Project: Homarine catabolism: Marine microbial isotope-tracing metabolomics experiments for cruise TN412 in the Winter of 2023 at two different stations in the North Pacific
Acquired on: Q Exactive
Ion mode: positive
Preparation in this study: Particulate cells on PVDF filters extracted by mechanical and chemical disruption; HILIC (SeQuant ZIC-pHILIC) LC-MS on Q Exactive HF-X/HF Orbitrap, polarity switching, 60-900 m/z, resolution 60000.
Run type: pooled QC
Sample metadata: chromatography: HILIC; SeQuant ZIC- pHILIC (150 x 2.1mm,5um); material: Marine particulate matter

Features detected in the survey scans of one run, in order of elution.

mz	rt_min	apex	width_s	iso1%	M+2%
128.057	10.43	6.9e4	12	-	-
73.077	10.43	6.4e4	23	-	-
250.128	10.43	5.5e4	15	-	-
226.053	10.43	4.2e4	22	-	-
144.066	10.43	4.0e4	16	-	-
198.185	10.43	4.0e4	58	-	-
62.019	10.43	2.8e4	8	-	-
160.133	10.44	1.8e5	11	-	-
151.083	10.44	9.5e4	11	-	-
174.113	10.44	8.2e4	22	-	-
144.102	10.44	5.4e4	12	-	-
199.170	10.44	4.8e4	11	-	-
131.118	10.44	3.7e4	15	-	-
120.024	10.44	3.6e4	14	-	-
163.110	10.44	2.9e4	5	-	-
271.129	10.46	1.9e5	12	-	-
163.093	10.46	1.6e5	10	19	-
167.106	10.46	1.4e5	10	-	-
161.092	10.46	8.8e4	12	-	-
206.139	10.46	7.4e4	16	-	-
149.082	10.46	6.9e4	9	-	-
270.148	10.46	6.7e4	36	-	-
168.069	10.46	5.2e4	41	-	-
181.069	10.46	4.4e4	14	-	-
113.035	10.46	4.4e4	11	-	-
343.006	10.46	3.9e4	25	-	-
492.323	10.46	2.4e4	5	-	-
168.109	10.47	8.9e4	11	-	-
204.054	10.47	7.5e4	15	-	-
168.103	10.47	7.1e4	10	-	-
107.071	10.47	4.1e4	16	-	-
97.017	10.47	4.0e4	20	-	-
166.103	10.47	3.9e4	11	-	-
150.080	10.47	2.9e4	4	-	-
97.077	10.47	2.7e4	12	-	-
112.200	10.47	2.4e4	32	-	-
164.090	10.49	6.8e4	11	-	-
143.040	10.49	3.3e4	10	-	-
310.310	10.49	2.9e4	10	-	-
191.074	10.50	7.7e4	14	-	-
195.088	10.50	2.7e4	24	-	-
182.094	10.52	4.9e4	8	-	-
117.066	10.52	3.1e4	24	-	-
118.123	10.54	4.2e4	46	-	-
182.059	10.54	4.0e4	6	-	-
279.159	10.54	3.6e4	27	-	-
157.097	10.54	3.1e4	22	-	-
173.092	10.54	3.1e4	17	-	-
112.421	10.54	2.9e4	15	-	-
146.058	10.55	1.1e5	10	-	-
111.092	10.55	3.2e4	6	-	-
130.063	10.57	7.5e4	8	-	-
158.081	10.57	2.5e4	9	-	-
111.067	10.57	2.4e4	17	-	-
148.097	10.58	7.0e4	10	-	-
157.026	10.60	1.2e5	10	-	-
193.090	10.60	1.0e5	10	-	-
158.118	10.60	3.0e4	16	-	-
102.128	10.60	2.9e4	31	-	-
142.061	10.60	2.8e4	15	-	-
95.019	10.60	2.7e4	6	-	-
345.003	10.61	2.5e4	25	-	-
237.146	10.63	8.6e4	11	-	-
93.041	10.63	4.4e4	17	-	-
130.086	10.63	2.9e4	19	-	-
120.066	10.63	2.8e4	10	-	-
195.123	10.63	2.7e4	16	-	-
60.058	10.64	3.8e4	10	-	-
91.042	10.64	3.6e4	31	-	-
244.118	10.64	2.9e4	24	-	-
97.076	10.66	3.4e4	23	-	-
103.087	10.66	3.1e4	27	-	-
133.061	10.66	3.1e4	13	-	-
117.102	10.66	2.5e4	26	-	-
111.081	10.67	3.0e4	10	-	-
330.138	10.67	2.7e4	4	-	-
183.161	10.67	2.6e4	8	-	-
189.076	10.69	1.3e5	9	-	-
216.095	10.69	4.4e4	60	-	-
175.108	10.69	3.5e4	18	-	-
105.045	10.69	3.3e4	39	-	-
230.248	10.69	2.7e4	17	-	-
114.128	10.71	6.0e4	33	-	-
165.058	10.71	4.7e4	13	-	-
139.123	10.71	3.2e4	41	-	-
112.062	10.71	3.0e4	18	-	-
158.981	10.71	2.6e4	27	-	-
126.895	10.71	2.3e4	5	-	-
60.064	10.72	1.2e5	17	-	-
147.113	10.72	2.8e4	14	-	-
95.019	10.74	2.6e4	18	-	-
223.063	10.75	1.5e5	9	-	-
722.016	10.75	5.9e4	55	-	-
251.059	10.75	3.5e4	7	-	-
245.095	10.77	3.1e4	24	-	-
189.123	10.78	3.3e4	16	-	-
151.042	10.80	5.6e4	11	-	-
226.053	10.80	3.0e4	14	-	-
272.134	10.82	1.2e5	11	-	-
203.097	10.82	1.2e5	10	-	-
166.053	10.82	1.2e5	10	-	-
718.022	10.82	1.0e5	66	-	-
195.077	10.82	9.6e4	10	-	-
149.027	10.82	2.4e4	10	-	-
202.094	10.83	3.6e4	13	-	-
112.421	10.83	3.3e4	11	-	-
255.107	10.85	7.1e4	11	-	-
183.086	10.85	5.3e4	17	-	-
266.160	10.85	5.2e4	9	-	-
77.039	10.85	3.9e4	20	-	-
149.063	10.87	1.1e5	8	-	-
111.092	10.87	3.1e4	23	-	-
170.129	10.87	2.8e4	4	-	-
143.154	10.87	2.7e4	21	-	-
181.123	10.87	2.4e4	12	-	-
93.055	10.87	2.3e4	8	-	-
159.077	10.88	1.7e5	9	-	-
354.994	10.88	3.3e4	27	-	-
97.029	10.88	2.8e4	11	-	-
108.081	10.88	2.6e4	20	-	-
176.092	10.90	1.1e5	10	-	-
87.045	10.90	4.3e4	11	-	-
265.177	10.90	3.4e4	20	-	-
115.095	10.91	2.9e4	31	-	-
198.011	10.93	4.0e4	27	-	-
819.073	10.93	4.0e4	6	-	-
725.049	10.93	2.6e4	6	-	-
96.089	10.94	2.4e5	58	-	-
821.071	10.94	4.1e4	8	-	-
210.076	10.94	3.9e4	10	-	-
236.074	10.94	3.5e4	5	-	-
190.144	10.97	3.5e4	11	-	-
110.072	10.97	2.4e4	11	-	-
90.055	10.99	1.8e5	8	-	-
245.095	10.99	2.9e4	14	-	-
289.139	11.00	6.8e4	11	-	-
93.022	11.00	5.6e4	8	-	-
158.118	11.00	3.6e4	10	-	-
156.033	11.02	8.0e4	9	-	-
714.030	11.02	5.3e4	23	-	-
204.123	11.02	4.1e4	15	-	-
85.077	11.02	3.8e4	58	-	-
140.107	11.02	3.7e4	22	-	-
261.145	11.02	3.6e4	6	-	-
112.421	11.02	3.5e4	11	-	-
60.058	11.04	5.0e4	32	-	-
67.042	11.05	2.4e4	9	-	-
724.012	11.05	2.4e4	10	-	-
124.039	11.07	2.3e4	9	-	-
554.557	11.08	9.3e4	11	-	-
558.051	11.08	8.1e4	19	-	-
548.066	11.08	4.7e4	26	-	-
666.055	11.08	4.7e4	19	-	-
163.076	11.08	2.5e4	8	-	-
113.110	11.10	1.1e5	19	-	-
98.985	11.10	8.8e4	10	-	-
711.569	11.10	8.5e4	21	-	-
134.081	11.10	5.8e4	7	-	-
869.080	11.10	5.8e4	25	-	-
89.071	11.10	2.5e4	5	-	-
716.025	11.11	9.1e4	63	-	-
878.067	11.11	7.9e4	18	-	-
443.058	11.11	5.6e4	18	-	-
527.556	11.11	5.5e4	16	-	-
189.123	11.11	4.3e4	9	-	-
725.049	11.11	4.1e4	15	-	-
661.062	11.11	3.9e4	21	-	-
737.571	11.11	3.5e4	17	-	-
823.067	11.11	3.1e4	14	-	-
106.066	11.11	2.7e4	20	-	-
168.961	11.11	2.5e4	9	-	-
417.555	11.13	1.4e5	17	-	-
365.550	11.15	1.2e5	25	-	-
344.041	11.15	1.2e5	26	-	-
167.093	11.15	7.5e4	8	-	-
259.129	11.15	5.4e4	12	-	-
230.047	11.15	5.1e4	24	-	-
122.085	11.15	3.8e4	11	-	-
607.560	11.15	3.8e4	11	-	-
163.079	11.15	3.2e4	6	-	-
418.553	11.16	2.2e5	20	-	-
337.051	11.16	1.4e5	19	-	-
366.549	11.16	1.4e5	14	-	-
162.076	11.16	1.1e5	8	-	-
168.096	11.16	8.9e4	9	-	-
367.547	11.16	7.0e4	18	-	-
873.574	11.16	5.2e4	17	-	-
550.562	11.16	5.1e4	13	-	-
659.064	11.16	4.1e4	12	-	-
475.551	11.16	4.0e4	19	-	-
817.076	11.16	3.7e4	14	-	-
150.079	11.16	3.6e4	6	-	-
183.035	11.16	3.6e4	13	-	-
103.071	11.16	3.1e4	7	-	-
792.571	11.16	2.9e4	7	-	-
608.059	11.18	2.0e5	22	-	-
192.123	11.18	1.8e5	10	-	-
311.549	11.18	1.3e5	19	-	-
104.074	11.18	1.2e5	8	-	-
289.041	11.18	1.2e5	23	-	-
151.083	11.18	9.5e4	10	-	-
471.557	11.18	9.1e4	14	-	-
394.049	11.18	7.2e4	22	-	-
167.087	11.18	6.4e4	8	-	-
164.077	11.18	6.0e4	8	-	-
390.054	11.18	3.9e4	18	-	-
91.042	11.18	3.4e4	8	-	-
290.269	11.18	2.7e4	6	-	-
664.058	11.19	1.2e5	22	-	-
470.559	11.19	7.6e4	17	-	-
716.562	11.19	6.6e4	12	-	-
710.571	11.19	5.6e4	19	-	-
502.052	11.19	4.9e4	18	-	-
82.066	11.19	4.0e4	50	-	-
354.994	11.19	3.4e4	22	-	-
605.563	11.19	2.9e4	13	-	-
71.038	11.21	9.9e4	26	-	-
708.074	11.21	9.0e4	29	-	-
363.553	11.21	8.0e4	20	-	-
741.565	11.21	6.7e4	16	70	-
722.051	11.21	3.9e4	32	-	-
215.088	11.21	3.5e4	22	-	-
195.069	11.22	1.3e5	11	-	-
88.064	11.22	8.1e4	22	-	-
310.550	11.22	7.6e4	17	-	-
452.045	11.22	7.5e4	18	-	-
449.049	11.22	6.3e4	24	-	-
254.149	11.22	6.3e4	13	-	-
821.070	11.22	5.8e4	20	-	-
613.051	11.22	3.6e4	8	-	-
603.066	11.24	1.9e5	23	-	-
723.052	11.24	1.7e5	26	-	-
713.567	11.24	1.4e5	11	-	-
549.065	11.24	1.4e5	12	-	-
312.547	11.24	1.3e5	22	-	-
474.553	11.24	9.0e4	8	-	-
555.555	11.24	7.1e4	8	49	-
232.044	11.24	6.9e4	23	-	-
740.566	11.24	6.2e4	9	-	-
175.108	11.24	4.4e4	16	-	-
523.561	11.24	4.0e4	11	-	-
419.552	11.26	2.3e5	22	-	-
339.048	11.26	2.3e5	22	-	-
389.056	11.26	2.0e5	26	-	-
420.550	11.26	1.9e5	14	-	-
656.070	11.26	1.8e5	18	-	-
505.048	11.26	1.3e5	23	-	-
472.556	11.26	1.2e5	24	-	-
712.568	11.26	1.1e5	14	-	-
473.554	11.26	1.1e5	10	-	-
870.079	11.26	1.1e5	15	-	-
313.546	11.26	9.6e4	16	-	-
819.073	11.26	5.7e4	18	-	-
253.141	11.26	5.3e4	11	-	-
579.560	11.26	5.1e4	24	59	-
654.073	11.26	4.7e4	20	-	-
601.069	11.26	4.7e4	21	-	-
606.562	11.26	4.1e4	14	-	-
90.061	11.26	3.4e4	25	-	-
662.061	11.27	2.1e5	26	-	-
447.052	11.27	2.0e5	16	-	-
871.078	11.27	1.8e5	21	-	-
604.065	11.27	1.6e5	22	-	-
364.552	11.27	1.4e5	10	-	-
392.052	11.27	1.0e5	17	-	-
552.559	11.27	1.0e5	19	-	-
553.559	11.27	1.0e5	16	-	-
421.549	11.27	8.9e4	10	-	-
397.045	11.27	8.5e4	23	-	-
416.556	11.27	8.3e4	20	-	-
578.562	11.27	7.3e4	12	-	-
73.035	11.27	6.4e4	13	-	-
97.089	11.27	6.3e4	43	-	-
577.562	11.27	5.9e4	5	-	-
422.548	11.27	5.8e4	11	-	-
874.571	11.27	5.3e4	18	89	81
524.561	11.27	5.3e4	10	-	-
738.570	11.27	5.3e4	23	-	-
872.575	11.27	4.8e4	16	-	-
234.041	11.27	3.8e4	34	-	-
495.063	11.29	2.4e5	26	-	-
714.565	11.29	1.2e5	18	-	-
341.045	11.29	1.1e5	22	-	-
551.561	11.29	8.2e4	21	-	-
526.557	11.29	8.2e4	19	-	-
104.107	11.29	6.1e4	12	-	-
879.066	11.29	6.0e4	9	-	-
314.544	11.29	5.7e4	18	-	-
525.559	11.30	8.1e4	12	-	-
739.568	11.30	6.7e4	13	-	-
191.074	11.32	7.2e4	14	-	-
156.984	11.33	8.6e4	13	-	-
60.058	11.33	4.5e4	7	-	-
60.064	11.35	1.6e5	27	-	-
245.095	11.35	3.1e4	8	-	-
173.092	11.35	2.6e4	7	-	-
168.961	11.35	2.5e4	5	-	-
166.098	11.35	2.4e4	108	-	-
347.145	11.37	2.0e5	10	14	-
161.092	11.37	1.3e5	7	-	-
96.081	11.37	7.6e4	113	-	-
101.108	11.37	6.1e4	29	-	-
250.129	11.37	5.9e4	8	-	-
270.148	11.37	5.4e4	6	-	-
134.100	11.37	4.1e4	7	-	-
115.076	11.37	2.4e4	17	-	-
74.061	11.38	2.0e5	9	-	-
180.105	11.38	1.0e5	7	-	-
182.067	11.38	8.7e4	6	-	-
97.017	11.38	7.5e4	6	-	-
130.086	11.38	6.7e4	8	-	-
204.054	11.38	6.6e4	7	-	-
115.958	11.38	4.6e4	28	-	-
236.113	11.38	4.0e4	14	-	-
183.109	11.38	3.5e4	5	-	-
158.981	11.38	3.2e4	22	-	-
313.176	11.38	3.0e4	26	-	-
98.985	11.38	2.8e4	11	-	-
102.055	11.40	1.1e5	7	-	-
275.135	11.40	8.7e4	7	-	-
192.087	11.40	8.6e4	8	-	-
191.103	11.40	8.5e4	6	-	-
179.102	11.40	6.1e4	8	-	-
196.865	11.40	5.0e4	5	-	-
241.003	11.40	4.5e4	34	-	-
226.108	11.40	3.8e4	12	-	-
184.112	11.40	3.8e4	8	-	-
160.023	11.40	3.4e4	9	-	-
314.779	11.40	3.4e4	4	-	-
231.875	11.40	3.0e4	4	-	-
256.166	11.40	2.5e4	55	-	-
195.088	11.40	2.5e4	4	-	-
492.324	11.40	2.4e4	9	-	-
82.946	11.41	2.4e5	7	-	-
61.040	11.41	2.2e5	110	-	-
164.030	11.41	1.3e5	6	-	-
138.907	11.41	7.9e4	6	-	-
140.904	11.41	6.8e4	5	-	-
251.985	11.41	6.0e4	10	-	-
198.862	11.41	5.7e4	6	-	-
294.033	11.41	5.6e4	9	-	-
244.118	11.41	5.3e4	6	-	-
349.995	11.41	4.7e4	8	-	-
256.821	11.41	4.4e4	4	-	-
161.063	11.41	4.3e4	8	-	-
158.081	11.41	3.8e4	18	-	-
140.107	11.41	3.0e4	37	-	-
197.117	11.41	2.7e4	9	-	-
146.081	11.41	2.6e4	10	-	-
292.036	11.43	9.9e4	13	-	-
354.051	11.43	9.3e4	13	-	-
76.076	11.43	6.3e4	11	-	-
294.155	11.43	4.2e4	9	-	-
96.922	11.43	3.5e4	14	-	-
210.076	11.44	6.0e4	8	-	-
382.130	11.44	5.1e4	10	-	-
183.161	11.44	4.2e4	47	-	-
99.045	11.44	2.9e4	14	-	-
221.922	11.44	2.7e4	13	-	-
234.134	11.44	2.4e4	34	-	-
313.143	11.46	4.4e4	30	-	-
120.972	11.46	4.2e4	14	-	-
180.896	11.46	4.0e4	14	-	-
284.197	11.46	3.8e4	9	-	-
180.073	11.46	3.0e4	11	-	-
339.264	11.46	2.7e4	38	-	-
220.888	11.47	5.1e4	11	-	-
217.155	11.47	4.2e4	10	-	-
351.991	11.47	3.5e4	6	-	-
400.244	11.47	3.3e4	148	-	-
204.910	11.47	3.2e4	6	-	-
383.400	11.47	2.3e4	14	-	-
313.996	11.49	5.3e4	36	-	-
60.058	11.49	5.0e4	6	-	-
215.088	11.49	3.1e4	7	-	-
174.113	11.49	2.7e4	20	-	-
144.928	11.50	1.2e5	14	-	-
73.065	11.50	7.7e4	19	-	-
233.063	11.50	3.7e4	7	-	-
166.975	11.50	3.3e4	9	-	-
157.097	11.50	2.9e4	59	-	-
236.095	11.50	2.5e4	13	-	-
123.041	11.52	2.3e5	53	14	-
202.922	11.52	1.5e5	11	-	-
186.944	11.52	8.2e4	12	-	-
96.958	11.52	5.6e4	15	-	-
268.893	11.52	5.3e4	14	-	-
163.076	11.52	4.2e4	13	-	-
246.110	11.52	3.7e4	8	-	-
226.937	11.52	3.4e4	11	-	-
256.059	11.52	3.0e4	11	-	-
178.899	11.52	2.8e4	13	-	-
112.421	11.52	2.7e4	8	-	-
296.918	11.52	2.6e4	9	-	-
165.114	11.52	2.5e4	39	-	-
149.060	11.52	2.4e4	18	-	-
107.086	11.52	2.4e4	42	-	-
332.075	11.54	7.2e4	19	-	-
355.934	11.54	3.3e4	25	-	-
340.072	11.55	4.5e4	14	-	-
